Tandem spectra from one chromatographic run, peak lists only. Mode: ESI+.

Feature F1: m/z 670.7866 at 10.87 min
158.968   4, 226.957   9, 265.966   5, 283.268   5, 311.302   5, 628.779   9, 629.109   10, 629.444   5, 629.780   2, 647.450   7, 647.785   8, 648.125   88, 648.460   100, 648.793   71, 649.127   31, 649.466   11, 649.797   2, 668.624   3

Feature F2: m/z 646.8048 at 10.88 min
117.094   6, 226.956   9, 331.217   6, 337.113   30, 351.232   5, 389.256   8, 409.277   8, 410.279   5, 438.300   5, 438.798   5, 447.302   10, 467.323   12, 505.348   8, 563.384   12, 621.430   11, 628.775   100, 629.111   76, 629.446   34

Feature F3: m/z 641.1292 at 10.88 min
117.093   4, 157.105   4, 158.968   5, 175.137   6, 226.957   5, 313.207   4, 351.233   4, 380.257   13, 389.260   7, 409.277   13, 438.300   10, 438.798   5, 447.301   6, 448.305   4, 467.322   12, 467.826   4, 496.341   6, 505.346   7, 525.364   6, 622.773   5, 623.107   6, 638.107   97, 638.313   4, 638.442   100, 638.777   69, 639.109   30, 639.417   7, 639.448   10

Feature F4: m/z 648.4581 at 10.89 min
337.112   2, 389.262   1, 409.277   1, 447.305   1, 505.344   1, 621.431   1, 628.777   4, 629.110   4, 629.445   2, 629.779   1, 648.458   100

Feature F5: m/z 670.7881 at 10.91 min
158.968   2, 226.955   3, 265.969   3, 283.270   3, 311.302   3, 628.776   2, 629.110   3, 647.453   3, 647.785   3, 648.124   82, 648.458   100, 648.791   57, 649.128   29, 649.462   8, 649.795   3

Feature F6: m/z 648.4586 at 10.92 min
337.111   1, 409.276   1, 447.304   1, 628.777   1, 629.109   1, 629.442   1, 648.458   100

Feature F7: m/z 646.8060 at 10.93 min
117.093   35, 157.106   32, 331.219   29, 337.112   74, 351.231   34, 380.258   38, 389.259   79, 409.278   58, 409.779   30, 438.299   79, 438.800   31, 447.303   100, 467.318   48, 467.823   31, 496.341   49, 505.344   55, 525.359   26, 563.389   69, 621.434   74, 628.777   67, 629.111   63

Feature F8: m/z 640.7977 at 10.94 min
117.092   13, 186.129   7, 313.208   10, 331.216   6, 351.233   11, 351.735   5, 371.250   8, 380.255   15, 380.757   8, 389.259   14, 409.277   26, 409.780   10, 438.300   25, 438.802   13, 447.305   18, 467.320   19, 467.824   13, 496.341   17, 496.842   8, 505.344   12, 525.364   10, 525.867   8, 563.390   7, 621.429   5, 638.107   82, 638.443   100, 638.776   64, 639.113   24

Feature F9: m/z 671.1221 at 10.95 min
647.453   2, 648.124   93, 648.459   100, 648.793   66, 649.127   31, 649.461   11, 649.793   3

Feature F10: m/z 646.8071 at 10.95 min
186.128   33, 331.218   35, 337.110   53, 371.247   45, 380.257   50, 389.259   81, 409.277   68, 409.778   35, 438.298   96, 438.803   33, 447.305   100, 467.321   68, 496.341   44, 505.346   94, 525.361   33, 563.389   68, 621.430   87, 628.774   31

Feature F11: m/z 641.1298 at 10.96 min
117.093   15, 175.137   12, 186.129   9, 313.208   11, 331.215   12, 351.233   15, 371.249   10, 380.257   26, 380.758   9, 389.260   24, 409.278   33, 409.780   15, 438.298   29, 438.799   19, 447.304   34, 467.321   29, 467.821   16, 496.341   18, 496.845   11, 505.345   12, 525.361   14, 525.866   9, 563.390   12, 638.108   97, 638.442   100, 638.776   70, 639.114   30, 639.445   14

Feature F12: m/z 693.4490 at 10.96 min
158.968   8, 216.926   9, 218.925   3, 226.956   24, 309.286   5, 311.299   5, 647.782   2, 648.125   81, 648.339   2, 648.458   100, 648.705   3, 648.792   63, 649.064   3, 649.127   29, 649.461   10, 649.800   3, 668.143   2, 672.125   2, 672.461   3, 690.805   5, 691.138   5, 691.482   31, 691.815   26

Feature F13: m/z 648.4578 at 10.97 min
447.304   1, 648.457   100

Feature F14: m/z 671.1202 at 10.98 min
648.124   88, 648.458   100, 648.793   66, 649.128   31, 649.461   10, 649.794   3

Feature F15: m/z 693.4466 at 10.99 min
90.978   2, 158.966   6, 216.927   7, 226.956   16, 309.283   4, 311.301   6, 352.907   4, 648.125   79, 648.458   100, 648.793   59, 649.127   26, 649.462   7, 649.796   3, 667.470   2, 689.974   2, 691.140   2, 691.481   28, 691.812   32

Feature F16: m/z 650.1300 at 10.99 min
648.123   93, 648.458   100

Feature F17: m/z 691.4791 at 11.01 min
158.967   7, 216.927   10, 218.926   3, 226.957   16, 309.288   4, 311.301   3, 352.903   2, 648.124   85, 648.459   100, 648.793   67, 649.128   24, 649.460   9, 667.471   4, 667.804   5, 689.472   3, 689.716   3, 689.972   4, 691.482   21

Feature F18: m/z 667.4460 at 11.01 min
226.956   2, 648.123   98, 648.458   100, 648.793   54, 649.127   21, 649.461   5

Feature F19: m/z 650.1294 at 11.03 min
648.123   94, 648.457   100

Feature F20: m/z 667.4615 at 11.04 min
226.957   2, 648.124   100, 648.458   94, 648.793   55, 649.127   22, 649.465   6, 667.471   8

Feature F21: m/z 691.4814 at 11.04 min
158.967   5, 216.927   8, 226.956   21, 265.970   2, 309.282   3, 311.300   5, 352.902   3, 648.124   100, 648.457   86, 648.793   56, 649.125   21, 649.462   8, 649.795   3, 666.800   3, 667.140   4, 667.469   11, 667.805   7, 668.145   5, 668.472   3, 689.469   3, 689.711   3, 689.973   3, 691.480   29

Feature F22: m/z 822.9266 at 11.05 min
158.968   5, 216.933   2, 218.926   2, 226.958   10, 243.943   2, 265.969   2, 409.267   2, 438.806   2, 583.401   2, 648.130   3, 648.469   3, 648.785   2, 786.567   2, 804.227   2, 804.562   2, 804.889   3, 819.248   8, 819.571   5, 819.907   5, 820.224   3, 820.317   2, 820.580   2, 821.002   2, 821.087   1, 822.925   100

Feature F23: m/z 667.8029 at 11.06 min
226.956   2, 648.123   100, 648.458   100, 648.792   51, 649.127   22, 649.461   7, 667.806   13

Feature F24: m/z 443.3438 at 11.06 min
90.979   2, 129.989   2, 175.037   2, 179.073   3, 259.043   4, 315.105   2, 333.116   2, 389.175   3, 441.329   6, 443.343   100

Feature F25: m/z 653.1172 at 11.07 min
158.968   4, 226.957   6, 337.113   27, 338.116   4, 648.126   2, 648.456   5, 648.792   14, 649.127   32, 649.461   100, 649.795   66, 650.131   21, 650.464   4, 653.117   16

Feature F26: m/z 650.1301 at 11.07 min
648.123   91, 648.457   100

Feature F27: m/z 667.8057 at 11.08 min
226.955   3, 648.123   100, 648.457   93, 648.791   50, 649.126   22, 649.462   7, 667.804   33

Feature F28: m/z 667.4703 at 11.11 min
226.957   3, 311.302   2, 648.122   77, 648.457   79, 648.792   43, 649.126   17, 649.461   5, 664.479   2, 667.470   100

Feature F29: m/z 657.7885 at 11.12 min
90.979   2, 117.092   3, 158.962   2, 175.133   3, 216.927   5, 226.954   7, 313.207   2, 351.229   2, 371.247   2, 380.262   3, 380.759   3, 389.265   3, 409.278   5, 409.769   2, 438.300   5, 447.296   4, 467.312   4, 467.826   3, 496.340   4, 554.386   2, 628.772   2, 642.135   3, 642.463   3, 654.454   2, 657.789   100

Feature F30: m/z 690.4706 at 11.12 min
158.968   7, 216.926   10, 226.956   22, 265.967   6, 309.284   2, 311.304   5, 352.903   2, 648.123   60, 648.456   58, 648.793   33, 649.127   13, 649.461   6, 666.802   13, 667.089   2, 667.138   10, 667.470   98, 667.554   2, 667.807   100, 668.048   2, 668.140   67, 668.416   4, 668.476   30, 668.804   10, 669.143   5

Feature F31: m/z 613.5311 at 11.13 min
90.980   5, 129.992   6, 135.007   6, 216.927   13, 226.956   8, 303.234   6, 333.284   12, 341.066   4, 611.346   4, 613.528   100

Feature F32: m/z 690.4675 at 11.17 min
158.966   2, 216.927   3, 226.956   7, 648.124   7, 648.459   7, 648.792   5, 666.797   5, 667.132   6, 667.470   100, 667.805   94, 668.139   68, 668.475   34, 668.807   12, 669.141   4

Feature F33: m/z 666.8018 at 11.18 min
158.967   6, 175.137   5, 226.956   14, 380.252   7, 389.258   6, 409.275   8, 438.296   7, 438.800   5, 447.302   12, 467.319   10, 496.345   5, 505.346   11, 525.361   6, 563.387   7, 621.425   7, 648.123   98, 648.382   5, 648.457   100, 648.792   35, 649.125   11, 649.462   5, 663.480   21, 664.484   10, 666.799   89

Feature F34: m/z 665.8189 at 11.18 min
90.979   11, 158.967   13, 226.957   34, 380.254   11, 380.759   11, 389.259   19, 409.274   12, 438.296   17, 447.302   17, 467.320   24, 467.821   14, 496.343   16, 505.344   19, 554.385   11, 563.386   13, 621.434   15, 648.123   100, 648.455   56, 648.790   26, 663.484   48

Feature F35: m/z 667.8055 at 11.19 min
648.123   3, 648.458   3, 648.791   1, 649.124   1, 667.805   100

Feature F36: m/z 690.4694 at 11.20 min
216.926   2, 226.956   4, 648.123   2, 666.800   3, 667.139   3, 667.471   94, 667.806   100, 668.140   69, 668.475   30, 668.806   12, 669.144   2

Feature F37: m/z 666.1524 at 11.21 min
158.968   32, 226.956   55, 331.216   23, 380.254   40, 389.259   49, 409.278   31, 409.780   28, 438.297   50, 447.304   60, 467.319   42, 467.824   24, 496.341   47, 496.838   23, 505.345   39, 563.389   33, 621.430   42, 648.122   100, 648.459   91, 648.792   46, 663.479   93, 664.480   34

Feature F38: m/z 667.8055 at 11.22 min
447.303   1, 648.123   1, 648.457   1, 667.806   100

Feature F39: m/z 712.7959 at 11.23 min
216.927   2, 226.956   12, 667.471   71, 667.806   100, 668.008   2, 668.140   67, 668.476   26, 668.808   9, 691.475   3, 692.149   2, 694.979   2, 695.251   3, 709.506   2, 710.496   4, 710.827   24, 711.160   23

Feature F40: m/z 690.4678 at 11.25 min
667.471   93, 667.805   100, 668.140   68, 668.474   31, 668.809   13, 669.143   4

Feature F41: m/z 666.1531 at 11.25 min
226.955   60, 380.256   51, 389.258   85, 409.277   80, 438.299   72, 438.799   39, 447.302   100, 467.321   70, 467.823   47, 496.340   55, 496.844   39, 505.344   80, 525.362   55, 554.383   43, 563.387   70, 621.431   82, 648.120   57, 648.459   53, 663.480   95, 664.479   54

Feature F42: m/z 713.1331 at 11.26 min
158.966   2, 226.955   6, 667.470   95, 667.806   100, 668.138   61, 668.477   31, 668.804   8, 669.147   4, 686.148   2, 687.485   3, 691.481   2, 694.989   2, 695.249   4, 695.489   2, 709.494   2, 710.163   4, 710.494   2, 710.824   23, 711.160   28, 711.498   21

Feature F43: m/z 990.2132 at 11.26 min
158.967   3, 226.955   11, 227.961   1, 265.966   2, 337.108   1, 362.935   3, 430.918   3, 447.913   3, 556.854   1, 583.888   1, 988.675   1, 990.209   100

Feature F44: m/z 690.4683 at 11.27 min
667.470   92, 667.805   100, 668.139   70, 668.474   32, 668.808   12, 669.142   4

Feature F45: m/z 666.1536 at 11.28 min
157.108   37, 351.232   37, 371.251   36, 380.256   64, 389.256   79, 409.275   79, 409.777   47, 438.298   100, 438.800   46, 447.302   81, 467.319   86, 496.342   75, 505.344   96, 525.362   38, 525.861   37, 563.387   80, 621.429   83, 662.568   37, 663.477   89, 664.485   48

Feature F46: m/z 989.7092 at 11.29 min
158.968   2, 226.956   12, 227.957   1, 265.966   2, 362.933   4, 379.922   1, 430.922   4, 447.916   1, 515.902   1, 624.829   2, 667.806   1, 989.711   100

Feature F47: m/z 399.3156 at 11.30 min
90.978   2, 129.991   14, 265.967   1, 379.323   1, 397.305   3, 399.317   100

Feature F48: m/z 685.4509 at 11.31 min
667.471   100, 667.806   84, 668.139   38, 668.477   8, 685.452   29

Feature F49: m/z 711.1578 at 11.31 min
226.955   5, 366.149   2, 667.471   97, 667.654   2, 667.702   2, 667.805   100, 668.067   2, 668.139   63, 668.474   25, 668.808   11, 669.143   3, 686.140   2, 686.488   3, 686.816   6, 687.155   6, 687.495   4, 687.822   2, 695.253   3, 707.507   3, 708.514   2, 711.159   19

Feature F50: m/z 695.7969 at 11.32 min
158.967   19, 216.927   41, 217.083   8, 218.926   16, 226.957   78, 309.285   25, 311.300   27, 312.302   7, 352.904   9, 667.470   85, 667.806   100, 668.137   64, 668.477   39, 668.812   15, 669.147   6, 669.476   19, 669.813   10, 672.126   22, 672.468   17, 672.804   10, 676.810   9, 677.139   7, 680.481   9, 692.133   6, 692.485   13, 692.971   10, 693.231   12, 693.483   13

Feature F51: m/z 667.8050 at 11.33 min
667.135   1, 667.470   89, 667.675   1, 667.805   100, 668.139   68

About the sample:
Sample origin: Homo sapiens
Mass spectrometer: impact
Method: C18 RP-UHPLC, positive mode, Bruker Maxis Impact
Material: Urine
Project: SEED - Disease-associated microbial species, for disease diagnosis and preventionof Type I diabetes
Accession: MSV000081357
